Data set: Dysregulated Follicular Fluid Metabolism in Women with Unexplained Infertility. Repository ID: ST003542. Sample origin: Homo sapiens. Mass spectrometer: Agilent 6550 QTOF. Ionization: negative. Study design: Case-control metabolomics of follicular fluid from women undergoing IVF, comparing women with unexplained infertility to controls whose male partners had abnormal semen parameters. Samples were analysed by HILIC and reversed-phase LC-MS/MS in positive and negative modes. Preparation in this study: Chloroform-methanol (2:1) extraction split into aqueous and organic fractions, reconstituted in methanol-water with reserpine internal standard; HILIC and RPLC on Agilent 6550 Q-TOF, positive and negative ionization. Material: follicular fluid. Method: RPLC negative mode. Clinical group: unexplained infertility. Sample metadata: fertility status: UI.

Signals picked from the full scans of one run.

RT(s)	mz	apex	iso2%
568	781.0260	1.7e3	-
572	848.5480	3.1e3	-
572	415.2252	2.9e3	-
572	381.2798	2.5e3	-
572	330.9853	2.4e3	-
572	354.3005	2.1e3	-
572	405.0014	2.1e3	-
572	447.3140	2.0e3	-
572	470.9987	1.9e3	-
572	224.9959	1.7e3	-
576	672.2294	1.8e3	-
580	426.3029	2.8e3	-
580	987.6787	2.7e3	-
580	695.0188	2.3e3	-
580	368.3151	2.2e3	-
580	602.3376	2.2e3	-
580	351.2895	2.1e3	-
584	599.3203	3.5e3	-
584	355.2639	3.5e3	-
584	367.2364	3.4e3	-
584	377.2935	3.1e3	-
584	620.3285	2.7e3	-
584	713.0181	2.4e3	-
584	632.3487	2.3e3	-
584	678.2556	2.3e3	-
584	890.5220	2.1e3	-
584	632.2663	1.9e3	-
587	321.2120	3.2e3	-
587	490.3541	2.7e3	-
587	755.0131	2.6e3	-
587	737.0169	2.6e3	-
587	783.0234	2.5e3	-
587	473.3375	2.4e3	-
587	711.0202	2.3e3	-
587	352.9908	1.9e3	-
592	507.3673	3.2e3	-
592	769.0170	2.8e3	-
592	775.0174	2.6e3	-
592	743.0161	2.5e3	-
592	248.9953	2.5e3	-
